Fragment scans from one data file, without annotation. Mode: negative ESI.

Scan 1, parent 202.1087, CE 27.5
m/z 202.108 (1000) 158.127 (68) 155.108 (437) 101.165 (44) 98.730 (39) 87.850 (40) 54.308 (34).

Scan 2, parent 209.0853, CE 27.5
m/z 209.085 (1000) 121.029 (42) 96.960 (905).

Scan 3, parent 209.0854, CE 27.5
m/z 209.086 (1000) 121.030 (36) 96.960 (896) 79.957 (10).

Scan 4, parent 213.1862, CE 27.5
m/z 213.186 (1000) 197.992 (36) 169.124 (14).

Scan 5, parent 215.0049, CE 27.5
m/z 215.005 (72) 172.994 (1000) 117.004 (94) 72.993 (438).

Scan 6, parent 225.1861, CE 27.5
m/z 225.186 (1000) 207.102 (13) 156.862 (5).

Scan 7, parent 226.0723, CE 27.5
m/z 226.072 (85) 128.035 (1000) 84.045 (31).

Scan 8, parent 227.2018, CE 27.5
m/z 227.202 (1000).

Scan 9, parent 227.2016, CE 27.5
m/z 227.202 (1000) 217.017 (6) 209.118 (7).

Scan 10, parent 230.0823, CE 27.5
m/z 230.082 (189) 94.030 (1000) 66.035 (33).

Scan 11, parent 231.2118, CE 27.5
m/z 231.212 (1000) 168.100 (45) 66.094 (36) 60.014 (36) 58.963 (37).

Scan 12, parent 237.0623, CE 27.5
m/z 237.062 (345) 221.031 (18) 219.052 (1000) 152.968 (32) 76.971 (14).

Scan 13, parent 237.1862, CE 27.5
m/z 237.186 (1000) 177.685 (12) 128.753 (10) 92.231 (13) 59.014 (116).

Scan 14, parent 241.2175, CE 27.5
m/z 241.218 (1000).

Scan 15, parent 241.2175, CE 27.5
m/z 241.218 (1000) 89.908 (5).

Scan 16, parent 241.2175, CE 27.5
m/z 241.217 (1000).

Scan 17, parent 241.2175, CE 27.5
m/z 241.217 (1000).

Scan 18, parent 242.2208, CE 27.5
m/z 242.221 (1000) 216.163 (11) 125.146 (9).

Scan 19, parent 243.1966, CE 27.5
m/z 243.197 (505) 59.014 (1000).

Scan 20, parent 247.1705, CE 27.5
m/z 247.170 (1000).

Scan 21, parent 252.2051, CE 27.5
m/z 252.205 (1000) 227.222 (18) 198.555 (18) 95.676 (17) 89.784 (15) 76.691 (16) 75.138 (15) 71.452 (16) 71.362 (14) 66.240 (15) 66.138 (15) 55.471 (14) 53.800 (13) 50.533 (13).

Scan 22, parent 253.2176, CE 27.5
m/z 253.218 (1000).

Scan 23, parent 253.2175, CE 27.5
m/z 253.218 (1000) 235.206 (9) 59.014 (10).

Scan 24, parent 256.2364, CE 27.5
m/z 256.237 (1000).

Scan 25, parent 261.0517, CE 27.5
m/z 261.052 (20) 218.046 (373) 162.056 (1000).

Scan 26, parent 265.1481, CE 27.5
m/z 265.148 (1000) 96.960 (716).

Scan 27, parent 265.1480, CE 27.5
m/z 265.148 (1000) 96.960 (774).

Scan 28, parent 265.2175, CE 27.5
m/z 265.217 (1000).

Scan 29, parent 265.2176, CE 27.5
m/z 265.217 (1000) 166.007 (7) 163.001 (5).

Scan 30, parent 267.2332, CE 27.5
m/z 267.233 (1000) 175.173 (5).

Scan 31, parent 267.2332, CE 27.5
m/z 267.233 (1000).

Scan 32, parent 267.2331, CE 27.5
m/z 267.233 (1000) 221.187 (6).

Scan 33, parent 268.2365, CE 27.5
m/z 268.237 (1000) 144.258 (10) 112.956 (9) 78.467 (10).

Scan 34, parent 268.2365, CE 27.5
m/z 268.237 (1000) 153.006 (7) 150.111 (8) 121.985 (7).

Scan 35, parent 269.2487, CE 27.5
m/z 269.249 (1000) 267.269 (218) 81.915 (5).

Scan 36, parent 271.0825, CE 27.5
m/z 271.081 (25) 109.029 (1000).

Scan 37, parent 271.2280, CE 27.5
m/z 271.228 (910) 210.750 (12) 180.192 (12) 177.605 (12) 125.473 (12) 114.478 (15) 89.667 (11) 89.586 (12) 84.801 (13) 83.292 (13) 68.820 (12) 66.144 (12) 59.014 (1000).

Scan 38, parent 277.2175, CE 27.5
m/z 277.218 (1000) 95.902 (6) 59.014 (8).

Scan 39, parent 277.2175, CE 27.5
m/z 277.217 (1000) 59.014 (14) 56.896 (5).

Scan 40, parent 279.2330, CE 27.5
m/z 279.233 (1000) 212.083 (6) 210.824 (6).

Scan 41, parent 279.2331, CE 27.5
m/z 279.233 (1000) 107.069 (6) 78.041 (5).

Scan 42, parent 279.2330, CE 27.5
m/z 279.233 (1000) 138.861 (5) 92.225 (10).

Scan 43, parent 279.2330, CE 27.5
m/z 279.233 (1000) 240.978 (5) 178.121 (6) 121.997 (5) 95.132 (6) 89.024 (6) 59.014 (6).

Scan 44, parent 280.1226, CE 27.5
m/z 280.123 (1000) 96.960 (685).

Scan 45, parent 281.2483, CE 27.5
m/z 174.086 (1000).

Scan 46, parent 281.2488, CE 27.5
m/z 281.249 (1000) 159.011 (5) 144.868 (5).

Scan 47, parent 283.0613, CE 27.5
m/z 283.061 (712) 268.038 (1000).

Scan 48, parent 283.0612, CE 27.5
m/z 283.061 (702) 268.038 (1000).

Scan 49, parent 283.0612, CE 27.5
m/z 283.061 (775) 268.038 (1000).

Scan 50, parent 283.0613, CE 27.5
m/z 283.061 (720) 268.038 (1000).

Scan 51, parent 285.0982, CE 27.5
m/z 285.099 (31) 123.045 (1000).

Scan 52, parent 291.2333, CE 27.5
m/z 291.233 (1000) 291.197 (71).

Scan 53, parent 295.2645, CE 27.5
m/z 295.264 (1000) 221.221 (5).

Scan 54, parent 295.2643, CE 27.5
m/z 295.264 (1000) 188.742 (10) 59.014 (12).

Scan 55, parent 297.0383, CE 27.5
m/z 297.039 (43) 137.024 (1000) 93.034 (290).

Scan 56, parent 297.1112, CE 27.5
m/z 172.096 (693) 161.881 (604) 157.031 (671) 135.045 (1000).

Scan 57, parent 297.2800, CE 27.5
m/z 297.280 (1000) 159.917 (8) 128.919 (7).

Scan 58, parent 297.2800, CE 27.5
m/z 297.280 (1000).

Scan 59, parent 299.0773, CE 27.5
m/z 299.078 (21) 137.024 (1000).

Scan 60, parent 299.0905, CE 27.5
m/z 299.091 (928) 180.185 (93) 137.025 (1000) 75.046 (85).

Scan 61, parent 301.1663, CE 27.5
m/z 301.166 (1000) 285.135 (312) 217.072 (650) 161.064 (28).

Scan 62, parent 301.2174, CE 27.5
m/z 301.218 (1000).

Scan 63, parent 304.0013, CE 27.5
m/z 304.001 (303) 204.000 (48) 203.024 (28) 202.027 (10) 161.989 (274) 161.012 (87) 160.016 (99) 159.015 (47) 61.988 (1000) 59.014 (112).

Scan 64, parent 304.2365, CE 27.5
m/z 304.237 (1000) 276.944 (11) 260.248 (13) 222.052 (11) 59.014 (14) 50.896 (8).

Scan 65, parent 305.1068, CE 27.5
m/z 305.107 (366) 80.965 (1000) 79.957 (22).

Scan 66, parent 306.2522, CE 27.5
m/z 306.252 (1000) 290.119 (8) 65.000 (7) 63.948 (8) 59.014 (17).

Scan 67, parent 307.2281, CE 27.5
m/z 307.228 (1000) 57.919 (5).

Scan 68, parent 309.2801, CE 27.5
m/z 309.280 (1000).

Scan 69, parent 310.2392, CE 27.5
m/z 310.239 (1000) 171.103 (31) 135.028 (29).

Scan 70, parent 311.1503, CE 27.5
m/z 311.153 (10) 59.014 (1000).

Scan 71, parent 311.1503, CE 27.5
m/z 311.150 (19) 59.014 (1000).

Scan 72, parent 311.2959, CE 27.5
m/z 311.296 (1000) 171.103 (6) 53.937 (5).

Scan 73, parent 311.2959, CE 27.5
m/z 311.296 (1000) 240.165 (5).

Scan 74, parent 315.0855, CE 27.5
m/z 315.086 (1000) 152.011 (181) 131.105 (79) 109.029 (171) 108.022 (202) 104.948 (79) 100.922 (81) 97.076 (80) 89.025 (85).

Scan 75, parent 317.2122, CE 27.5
m/z 317.213 (1000) 273.150 (23) 245.155 (6).

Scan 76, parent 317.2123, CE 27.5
m/z 317.212 (1000) 299.202 (21).

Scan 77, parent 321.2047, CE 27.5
m/z 321.205 (318) 239.202 (1000) 59.014 (159).

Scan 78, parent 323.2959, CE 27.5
m/z 323.296 (1000) 101.024 (5) 59.014 (18).

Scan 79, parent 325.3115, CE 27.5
m/z 325.311 (1000).

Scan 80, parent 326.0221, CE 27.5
m/z 326.024 (88) 184.010 (1000) 142.000 (11) 140.020 (37).

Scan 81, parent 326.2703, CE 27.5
m/z 326.270 (548) 88.040 (1000).

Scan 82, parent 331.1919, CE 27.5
m/z 331.192 (211) 287.202 (1000) 59.014 (82).

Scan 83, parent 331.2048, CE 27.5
m/z 168.582 (935) 146.417 (1000) 86.547 (904) 66.562 (798) 53.248 (673).

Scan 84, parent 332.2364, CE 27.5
m/z 240.808 (922) 159.693 (1000) 125.845 (950) 109.438 (873) 81.126 (961) 65.231 (843).

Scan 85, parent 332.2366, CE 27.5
m/z 223.885 (812) 219.940 (1000) 176.146 (880) 160.063 (881).

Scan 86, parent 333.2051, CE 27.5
m/z 333.205 (432) 251.202 (1000) 233.192 (18) 59.014 (193).

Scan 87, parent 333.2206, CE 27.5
m/z 263.597 (826) 220.453 (864) 161.549 (888) 108.753 (858) 108.619 (1000) 98.184 (868) 69.904 (714) 66.318 (715) 61.995 (687) 61.190 (815) 60.246 (666) 58.255 (708).

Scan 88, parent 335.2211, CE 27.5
m/z 335.221 (402) 253.218 (1000) 59.014 (115).

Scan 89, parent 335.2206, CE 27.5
m/z 335.221 (388) 253.218 (1000) 59.014 (119).

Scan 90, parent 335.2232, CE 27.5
m/z 335.223 (1000).

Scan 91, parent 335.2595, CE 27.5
m/z 335.260 (1000) 325.314 (5) 308.259 (9).

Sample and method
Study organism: Coptis chinensis
Mass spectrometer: Q Exactive
Title: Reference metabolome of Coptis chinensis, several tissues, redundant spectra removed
